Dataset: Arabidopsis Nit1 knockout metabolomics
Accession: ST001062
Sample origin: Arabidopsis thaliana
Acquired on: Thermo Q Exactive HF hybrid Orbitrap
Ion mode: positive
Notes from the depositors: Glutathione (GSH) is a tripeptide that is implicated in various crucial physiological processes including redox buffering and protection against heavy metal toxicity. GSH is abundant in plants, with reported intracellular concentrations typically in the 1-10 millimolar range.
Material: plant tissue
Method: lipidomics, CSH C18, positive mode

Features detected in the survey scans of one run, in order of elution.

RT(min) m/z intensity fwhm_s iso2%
4.12 301.141 1.5e6 5 -
4.12 717.448 5.3e5 3 -
4.13 776.521 4.1e6 3 -
4.13 795.503 1.1e6 5 -
4.14 214.080 1.5e6 9 -
4.14 750.506 1.4e6 2 19
4.14 776.233 3.0e6 2 66
4.14 724.492 2.1e6 3 -
4.14 812.580 9.6e5 3 -
4.14 521.457 8.5e5 3 -
4.14 182.128 7.3e5 3 -
4.14 802.596 6.7e5 2 -
4.14 738.530 6.7e5 2 -
4.14 968.632 6.7e5 2 -
4.14 281.165 5.4e5 12 -
4.14 171.149 4.9e5 11 -
4.14 182.133 4.5e5 2 -
4.15 909.555 1.3e6 3 -
4.15 350.255 5.8e5 11 -
4.15 242.121 5.5e5 10 -
4.16 163.133 1.7e6 16 -
4.16 214.102 1.1e6 11 -
4.16 790.556 3.0e6 3 -
4.16 904.600 2.9e6 3 15
4.16 188.631 2.0e6 4 -
4.16 199.189 1.8e6 17 -
4.16 188.637 1.4e6 3 -
4.16 188.882 8.8e5 4 -
4.16 159.031 7.1e5 12 -
4.16 188.888 5.8e5 4 -
4.16 748.541 5.1e5 2 -
4.17 767.485 4.2e6 4 -
4.17 670.470 2.9e6 2 -
4.17 194.154 1.8e6 21 -
4.17 698.475 1.0e6 3 -
4.17 716.526 8.3e5 3 -
4.17 554.494 8.3e5 3 -
4.17 190.629 7.2e5 3 -
4.17 143.369 6.7e5 2 -
4.17 160.023 5.4e5 6 -
4.17 190.634 4.7e5 3 -
4.17 143.373 4.7e5 2 -
4.18 686.476 3.1e6 2 13
4.18 197.173 2.9e6 18 -
4.18 433.332 7.3e5 2 -
4.18 836.581 4.7e5 4 -
4.18 538.369 4.6e5 2 -
4.18 232.120 1.3e6 9 -
4.19 810.539 1.5e6 3 -
4.19 787.477 1.5e6 3 -
4.19 214.078 1.3e6 14 -
4.19 604.494 1.1e6 2 -
4.19 236.074 1.0e6 12 -
4.19 731.511 9.9e5 2 -
4.19 836.627 9.6e5 2 -
4.19 447.348 6.9e5 4 -
4.19 772.547 6.7e5 3 -
4.19 695.465 6.6e5 7 -
4.20 191.884 3.8e6 3 -
4.20 749.520 3.2e6 3 -
4.20 793.560 3.0e6 3 -
4.20 191.890 2.3e6 3 -
4.20 788.546 1.8e6 2 -
4.20 796.584 1.7e6 3 -
4.20 599.505 1.7e6 2 -
4.20 340.358 1.1e6 2 -
4.20 146.864 1.1e6 2 -
4.20 146.868 6.5e5 2 -
4.20 233.190 5.8e5 2 -
4.20 235.206 5.6e5 2 -
4.20 192.140 5.5e5 3 -
4.20 216.095 7.4e5 13 -
4.21 337.274 3.9e6 2 -
4.21 307.227 3.3e6 2 -
4.21 366.373 1.7e6 2 -
4.21 808.557 1.1e6 4 -
4.21 798.564 7.9e5 2 -
4.22 780.968 1.9e6 3 -
4.22 774.579 1.8e6 3 -
4.22 547.472 1.7e6 2 -
4.22 786.602 1.6e6 3 -
4.24 780.950 3.1e6 4 -
4.24 439.379 2.5e6 3 -
4.24 304.209 1.5e6 7 -
4.25 257.211 4.2e6 3 -
4.25 184.074 4.2e6 3 -
4.25 195.888 6.7e5 3 -
4.25 125.000 5.5e5 3 -
4.26 686.477 3.6e6 2 -
4.26 961.589 2.7e6 2 -
4.26 239.154 1.5e6 2 -
4.27 236.074 8.7e5 2 -
4.27 925.531 1.6e6 3 -
4.28 451.358 3.2e6 2 -
4.28 429.373 2.7e6 2 -
4.28 739.511 2.0e6 2 -
4.29 503.374 1.9e6 2 -
4.29 822.601 1.6e6 5 -
4.29 153.368 2.8e6 3 -
4.29 333.243 2.7e6 2 -
